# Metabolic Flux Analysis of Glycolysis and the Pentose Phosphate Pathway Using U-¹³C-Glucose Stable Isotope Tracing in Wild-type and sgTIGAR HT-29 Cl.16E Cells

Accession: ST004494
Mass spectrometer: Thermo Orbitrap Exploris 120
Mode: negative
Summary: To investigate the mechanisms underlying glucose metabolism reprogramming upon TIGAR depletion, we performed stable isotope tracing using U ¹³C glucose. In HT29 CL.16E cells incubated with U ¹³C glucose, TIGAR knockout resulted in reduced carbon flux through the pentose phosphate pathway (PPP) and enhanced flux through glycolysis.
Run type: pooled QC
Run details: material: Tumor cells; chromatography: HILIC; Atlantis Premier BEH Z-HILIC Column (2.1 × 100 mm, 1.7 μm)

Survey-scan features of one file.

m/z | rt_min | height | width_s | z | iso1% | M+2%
132.8679 | 0.03 | 3.4e5 | 2 | - | - | -
168.9894 | 0.03 | 1.2e6 | 2 | - | - | -
119.9470 | 0.03 | 4.3e5 | 2 | - | - | -
160.8420 | 0.06 | 4.7e5 | 7 | - | - | -
187.8610 | 0.07 | 5.0e5 | 7 | - | - | -
119.9470 | 0.07 | 4.6e5 | 3 | - | - | -
162.8391 | 0.07 | 4.5e5 | 8 | - | - | -
141.8681 | 0.07 | 3.1e5 | 6 | - | - | -
189.8580 | 0.07 | 3.1e5 | 4 | - | - | -
143.8652 | 0.07 | 2.2e5 | 7 | - | - | -
168.9894 | 0.07 | 1.2e6 | 4 | - | - | -
232.9754 | 0.07 | 6.7e5 | 10 | - | - | -
119.9470 | 0.10 | 4.6e5 | 1 | - | - | -
143.9915 | 0.10 | 3.4e5 | 4 | - | - | -
73.0295 | 0.11 | 3.1e5 | 3 | - | - | -
119.9470 | 0.12 | 4.4e5 | 2 | - | - | -
168.9894 | 0.13 | 1.3e6 | 4 | - | - | -
143.9914 | 0.13 | 3.1e5 | 1 | - | - | -
119.9470 | 0.16 | 4.4e5 | 4 | - | - | -
73.0295 | 0.17 | 3.1e5 | 4 | - | - | -
134.0472 | 0.17 | 2.0e5 | 5 | - | - | -
187.8610 | 0.18 | 2.1e5 | 11 | - | - | -
168.9894 | 0.19 | 1.2e6 | 5 | - | - | -
85.9996 | 0.20 | 2.3e5 | 3 | - | - | -
160.8424 | 0.20 | 1.9e5 | 1 | - | - | -
143.9915 | 0.21 | 3.5e5 | 8 | - | - | -
134.0472 | 0.21 | 1.8e5 | 4 | - | - | -
119.9470 | 0.23 | 4.8e5 | 2 | - | - | -
85.9996 | 0.23 | 2.2e5 | 2 | - | - | -
119.9470 | 0.25 | 4.6e5 | 7 | - | - | -
73.0295 | 0.26 | 2.8e5 | 2 | - | - | -
143.9915 | 0.29 | 3.5e5 | 5 | - | - | -
116.9285 | 0.33 | 5.7e5 | 1 | - | - | -
91.0220 | 0.33 | 3.0e5 | 1 | - | - | -
489.2774 | 0.34 | 1.6e6 | 2 | 1 | 30 | -
607.0699 | 0.34 | 1.6e6 | 2 | 1 | 34 | 109
168.9894 | 0.34 | 1.4e6 | 5 | - | - | -
623.0647 | 0.34 | 1.2e6 | 2 | - | - | -
407.2955 | 0.34 | 7.6e5 | 2 | 1 | 31 | -
611.0631 | 0.34 | 4.3e5 | 1 | - | - | -
425.3061 | 0.34 | 3.9e5 | 2 | 1 | 25 | -
661.4393 | 0.34 | 3.6e5 | 2 | 1 | 64 | -
655.4217 | 0.34 | 2.7e5 | 2 | 1 | 48 | -
534.2627 | 0.34 | 2.3e5 | 1 | - | - | -
585.3288 | 0.34 | 2.0e5 | 1 | - | - | -
91.0220 | 0.34 | 1.3e6 | 1 | - | - | -
165.0409 | 0.34 | 1.2e6 | 2 | - | - | -
443.2474 | 0.34 | 1.1e6 | 2 | 1 | 20 | -
625.0615 | 0.34 | 1.0e6 | 2 | 1 | 37 | 36
555.2857 | 0.34 | 9.0e5 | 2 | 1 | 29 | -
242.1762 | 0.34 | 8.1e5 | 2 | 1 | 17 | -
243.8993 | 0.34 | 6.9e5 | 2 | - | - | -
149.0096 | 0.34 | 6.7e5 | 2 | - | - | -
449.1355 | 0.34 | 6.1e5 | 2 | - | - | -
447.0641 | 0.34 | 4.9e5 | 2 | 1 | 33 | -
862.4454 | 0.34 | 4.8e5 | 1 | 1 | 62 | -
209.9490 | 0.34 | 3.9e5 | 2 | - | - | -
245.8948 | 0.34 | 3.0e5 | 1 | - | - | -
822.9324 | 0.34 | 2.1e5 | 1 | - | - | -
74.9908 | 0.34 | 2.0e5 | 2 | - | - | -
463.0121 | 0.34 | 1.9e5 | 1 | - | - | -
116.9725 | 0.34 | 1.9e5 | 5 | - | - | -
860.5347 | 0.35 | 1.7e6 | 1 | 1 | 45 | -
434.2660 | 0.35 | 1.7e6 | 2 | 1 | 27 | -
848.5346 | 0.35 | 1.5e6 | 1 | 1 | 54 | 14
543.2964 | 0.35 | 1.2e6 | 2 | 1 | 34 | -
297.0471 | 0.35 | 1.0e6 | 3 | - | - | -
417.3222 | 0.35 | 9.4e5 | 2 | - | - | -
389.2909 | 0.35 | 8.0e5 | 1 | - | - | -
313.0785 | 0.35 | 4.7e5 | 2 | - | - | -
375.1849 | 0.35 | 4.3e5 | 1 | - | - | -
628.0361 | 0.35 | 4.2e5 | 2 | - | - | -
567.2857 | 0.35 | 3.8e5 | 2 | - | - | -
437.2407 | 0.35 | 3.6e5 | 1 | - | - | -
874.4454 | 0.35 | 3.5e5 | 1 | - | - | -
85.9996 | 0.35 | 3.3e5 | 8 | - | - | -
527.0882 | 0.35 | 3.3e5 | 2 | - | - | -
186.1136 | 0.35 | 3.0e5 | 2 | - | - | -
656.9471 | 0.35 | 2.8e5 | 2 | - | - | -
518.9672 | 0.35 | 2.6e5 | 1 | - | - | -
325.2174 | 0.35 | 2.4e5 | 1 | - | - | -
219.1754 | 0.35 | 2.4e5 | 2 | - | - | -
321.2069 | 0.35 | 1.0e6 | 3 | - | - | -
206.1632 | 0.35 | 6.6e5 | 1 | - | - | -
225.0075 | 0.35 | 5.0e5 | 3 | - | - | -
550.2820 | 0.35 | 4.9e5 | 1 | - | - | -
626.0395 | 0.35 | 3.9e5 | 2 | - | - | -
402.1346 | 0.35 | 3.5e5 | 2 | - | - | -
529.0852 | 0.35 | 3.1e5 | 1 | - | - | -
158.9391 | 0.35 | 2.8e5 | 2 | - | - | -
678.3857 | 0.35 | 2.7e5 | 1 | - | - | -
459.2305 | 0.35 | 2.6e5 | 1 | - | - | -
390.2398 | 0.35 | 2.5e5 | 2 | - | - | -
121.0295 | 0.35 | 2.0e5 | 2 | - | - | -
233.1547 | 0.35 | 1.5e6 | 2 | 1 | 20 | -
116.9286 | 0.35 | 1.2e6 | 2 | - | - | -
911.3461 | 0.35 | 1.0e6 | 2 | 1 | 62 | 78
564.2610 | 0.35 | 5.9e5 | 1 | - | - | -
253.1441 | 0.35 | 5.8e5 | 6 | - | - | -
865.5026 | 0.35 | 5.2e5 | 2 | - | - | -
558.2601 | 0.35 | 5.2e5 | 2 | 1 | 29 | -
547.3072 | 0.35 | 4.6e5 | 1 | - | - | -
418.9736 | 0.35 | 4.2e5 | 2 | - | - | -
800.3087 | 0.35 | 4.0e5 | 1 | - | - | -
126.9051 | 0.35 | 3.1e5 | 2 | - | - | -
249.0322 | 0.35 | 2.1e5 | 1 | - | - | -
477.3585 | 0.35 | 1.8e5 | 2 | - | - | -
473.0590 | 0.36 | 1.7e6 | 2 | - | - | -
492.0458 | 0.36 | 1.6e6 | 2 | - | - | -
425.0565 | 0.36 | 9.8e5 | 3 | - | - | -
658.5164 | 0.36 | 9.8e5 | 2 | 1 | 49 | -
791.4864 | 0.36 | 8.3e5 | 3 | 1 | 43 | -
891.3679 | 0.36 | 7.2e5 | 1 | - | - | -
907.3454 | 0.36 | 6.6e5 | 1 | - | - | -
359.1653 | 0.36 | 6.6e5 | 3 | - | - | -
561.2867 | 0.36 | 6.4e5 | 1 | - | - | -
309.2799 | 0.36 | 1.5e6 | 3 | - | - | -
765.2636 | 0.36 | 1.5e6 | 2 | - | - | -
905.3473 | 0.36 | 1.3e6 | 1 | - | - | -
481.2994 | 0.36 | 1.2e6 | 1 | 1 | 22 | -
487.0514 | 0.36 | 8.5e5 | 2 | - | - | -
472.0563 | 0.36 | 8.1e5 | 3 | - | - | -
773.5331 | 0.36 | 7.1e5 | 3 | - | - | -
310.2832 | 0.36 | 6.8e5 | 2 | - | - | -
427.0535 | 0.36 | 6.6e5 | 3 | - | - | -
767.2605 | 0.36 | 6.4e5 | 2 | - | - | -
78.8147 | 0.36 | 6.1e5 | 2 | - | - | -
297.2799 | 0.36 | 6.0e5 | 3 | - | - | -
717.4711 | 0.36 | 6.0e5 | 4 | - | - | -
656.5007 | 0.36 | 5.9e5 | 2 | - | - | -
479.0249 | 0.36 | 5.1e5 | 2 | - | - | -
285.0534 | 0.36 | 5.0e5 | 2 | - | - | -
366.2261 | 0.36 | 4.7e5 | 2 | - | - | -
657.5042 | 0.36 | 4.7e5 | 1 | - | - | -
79.0364 | 0.36 | 4.1e5 | 2 | - | - | -
121.2702 | 0.36 | 3.3e5 | 2 | - | - | -
421.2265 | 0.36 | 3.0e5 | 2 | - | - | -
751.2479 | 0.37 | 1.4e6 | 2 | 1 | 47 | 75
753.2966 | 0.37 | 8.2e5 | 2 | 1 | 51 | 106
731.2938 | 0.37 | 7.7e5 | 2 | 1 | 56 | -
714.3254 | 0.37 | 7.0e5 | 2 | - | - | -
561.4866 | 0.37 | 5.7e5 | 3 | - | - | -
368.2418 | 0.37 | 5.5e5 | 3 | - | - | -
295.2642 | 0.37 | 5.3e5 | 3 | - | - | -
731.3123 | 0.37 | 4.9e5 | 2 | - | - | -
793.5023 | 0.37 | 3.6e5 | 2 | - | - | -
225.1496 | 0.37 | 3.2e5 | 1 | - | - | -
299.3090 | 0.37 | 1.7e6 | 2 | - | - | -
729.2962 | 0.37 | 1.4e6 | 2 | - | - | -
295.2957 | 0.37 | 1.4e6 | 3 | - | - | -
211.1340 | 0.37 | 1.3e6 | 2 | - | - | -
705.2966 | 0.37 | 9.7e5 | 1 | - | - | -
713.3218 | 0.37 | 9.4e5 | 2 | - | - | -
134.8947 | 0.37 | 6.3e5 | 3 | - | - | -
385.2361 | 0.37 | 5.2e5 | 3 | - | - | -
154.9905 | 0.37 | 5.0e5 | 3 | - | - | -
693.2081 | 0.37 | 4.8e5 | 2 | - | - | -
298.0721 | 0.37 | 4.6e5 | 4 | - | - | -
349.1442 | 0.37 | 4.0e5 | 2 | - | - | -
607.2187 | 0.37 | 3.5e5 | 4 | - | - | -
240.0592 | 0.37 | 3.4e5 | 6 | - | - | -
235.1703 | 0.37 | 2.9e5 | 2 | - | - | -
168.9893 | 0.38 | 1.7e6 | 6 | - | - | -
347.2035 | 0.38 | 1.6e6 | 2 | - | - | -
737.2322 | 0.38 | 1.4e6 | 2 | - | - | -
279.1638 | 0.38 | 1.3e6 | 2 | - | - | -
221.1547 | 0.38 | 1.2e6 | 3 | - | - | -
75.7000 | 0.38 | 1.1e6 | 2 | - | - | -
201.0710 | 0.38 | 1.0e6 | 3 | - | - | -
739.2291 | 0.38 | 1.0e6 | 2 | - | - | -
309.1741 | 0.38 | 1.0e6 | 2 | - | - | -
711.3066 | 0.38 | 9.9e5 | 1 | 1 | 41 | -
373.0451 | 0.38 | 8.9e5 | 4 | - | - | -
559.4706 | 0.38 | 8.5e5 | 2 | - | - | -
850.5961 | 0.38 | 8.4e5 | 3 | - | - | -
727.2807 | 0.38 | 8.3e5 | 2 | - | - | -
341.2697 | 0.38 | 8.1e5 | 3 | - | - | -
353.2003 | 0.38 | 7.4e5 | 2 | - | - | -
729.2778 | 0.38 | 6.8e5 | 2 | - | - | -
353.2099 | 0.38 | 6.5e5 | 4 | - | - | -
340.2101 | 0.38 | 6.4e5 | 4 | - | - | -
695.3117 | 0.38 | 6.3e5 | 2 | - | - | -
381.2315 | 0.38 | 6.3e5 | 3 | - | - | -
533.4552 | 0.38 | 6.0e5 | 3 | - | - | -
719.4867 | 0.38 | 6.0e5 | 3 | - | - | -
843.5950 | 0.38 | 5.9e5 | 5 | - | - | -
112.0517 | 0.38 | 5.5e5 | 35 | - | - | -
669.4370 | 0.38 | 5.3e5 | 2 | - | - | -
477.0280 | 0.38 | 4.6e5 | 3 | - | - | -
278.2208 | 0.38 | 4.6e5 | 2 | - | - | -
203.0741 | 0.38 | 4.4e5 | 3 | - | - | -
397.2264 | 0.38 | 4.3e5 | 3 | - | - | -
353.3062 | 0.38 | 4.2e5 | 3 | - | - | -
85.0043 | 0.38 | 4.1e5 | 3 | - | - | -
78.5907 | 0.38 | 3.8e5 | 2 | - | - | -
277.1809 | 0.38 | 3.7e5 | 5 | - | - | -
75.8115 | 0.38 | 3.2e5 | 2 | - | - | -
679.2808 | 0.38 | 1.8e6 | 2 | 1 | 54 | 59
289.0871 | 0.38 | 1.1e6 | 2 | - | - | -
157.0239 | 0.38 | 1.0e6 | 1 | - | - | -
